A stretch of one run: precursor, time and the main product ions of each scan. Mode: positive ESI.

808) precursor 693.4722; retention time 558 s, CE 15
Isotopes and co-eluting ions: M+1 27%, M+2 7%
strong (>30%): 693.473
medium (5-30%): 456.014 539.028
weak (<5%): 103.021 146.999 147.049 163.114 208.914 300.825 313.200 324.909 414.262 465.234 476.038 487.792 515.078 521.096 531.344 566.542 581.036 585.552 605.610 606.751 612.325 650.154 664.256 668.029 675.972

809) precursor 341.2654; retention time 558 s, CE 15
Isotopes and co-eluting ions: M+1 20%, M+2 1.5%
strong (>30%): 341.263
medium (5-30%): 123.934 147.092 149.131 157.079 175.988 209.048 215.121 228.018 231.098 243.082 246.052 257.074 258.056 263.107 283.262 308.224 314.072

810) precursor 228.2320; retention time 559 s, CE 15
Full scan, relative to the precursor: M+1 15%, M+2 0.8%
strong (>30%): 100.960 106.069 131.062 134.064 142.083 144.054 146.075 151.044 157.105 174.125 174.134 183.000 185.108 191.998 211.090 221.929

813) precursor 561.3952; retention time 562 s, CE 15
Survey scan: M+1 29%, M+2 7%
strong (>30%): 561.395
medium (5-30%): 110.097 120.083 180.892 188.976 197.055 200.863 206.106 207.997 213.013 235.088 297.026 302.259 391.333 397.807 403.185 403.256 410.931 422.402 475.849 518.187 546.344 547.273
weak (<5%): 216.836 264.864 368.046 372.998 470.793

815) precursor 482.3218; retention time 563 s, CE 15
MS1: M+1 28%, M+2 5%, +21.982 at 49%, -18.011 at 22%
strong (>30%): 121.068 129.995 142.021 144.929 185.078 186.967 247.069 255.063 255.239 257.008 310.234 311.320 313.153 350.114 361.783 373.302 394.209 400.850 405.706 413.279 425.237
medium (5-30%): 122.105 223.085 310.175 326.145 337.773 345.998 421.273

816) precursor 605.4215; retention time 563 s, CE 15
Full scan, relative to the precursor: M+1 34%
strong (>30%): 177.127 200.863 263.028 538.098 545.362 605.415
medium (5-30%): 133.012 213.012 230.818 244.939 267.088 267.141 268.851 272.929 327.339 343.215 351.173 367.140 401.745 423.248 446.908 454.150 464.756 465.793 470.735 533.345 559.134 559.815

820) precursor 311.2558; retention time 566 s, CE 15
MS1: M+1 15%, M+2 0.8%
strong (>30%): 109.104 135.045 150.099 161.096 184.885 264.771 271.113 311.253
medium (5-30%): 136.045 145.076 149.023 175.018 176.144 178.084 193.057 202.051 212.089 222.047 223.109 239.152 254.147 269.046 299.077

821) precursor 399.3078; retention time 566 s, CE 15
strong (>30%): 399.306
medium (5-30%): 110.061 148.112 164.929 227.029 259.055 282.190 283.263 289.095 311.292 343.181 361.272
weak (<5%): 100.970 128.952 198.124 215.103 227.128 241.101 263.863 267.097 283.894 335.101

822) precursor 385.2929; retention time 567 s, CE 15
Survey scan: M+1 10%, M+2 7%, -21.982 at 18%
strong (>30%): 385.291
medium (5-30%): 184.889 184.894 223.095 226.071 226.209 256.084 327.096 345.142 351.072 360.194
weak (<5%): 182.895 186.913 201.077 201.109 203.995 305.230 308.665 311.194 328.222

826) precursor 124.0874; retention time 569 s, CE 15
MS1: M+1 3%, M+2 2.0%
strong (>30%): 107.059 124.086

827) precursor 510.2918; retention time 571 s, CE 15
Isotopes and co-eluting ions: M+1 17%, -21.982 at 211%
strong (>30%): 104.107 451.255
medium (5-30%): 116.990 124.940 125.003 154.967 162.951 166.062 184.069 184.074 185.074 230.244 240.850 327.230 336.080 343.221 344.798 373.309 401.195 436.361 441.294 449.230 449.243 450.255 467.255 468.367 471.281 471.290

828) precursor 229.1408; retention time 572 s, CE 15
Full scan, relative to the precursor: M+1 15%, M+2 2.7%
strong (>30%): 122.074 132.081 133.021 135.090 146.079 149.072 171.078 174.105 213.243 229.139
medium (5-30%): 103.055 107.082 108.083 144.134 162.128 169.075 171.069 191.152 193.073

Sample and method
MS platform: Waters SYNAPT G2-S
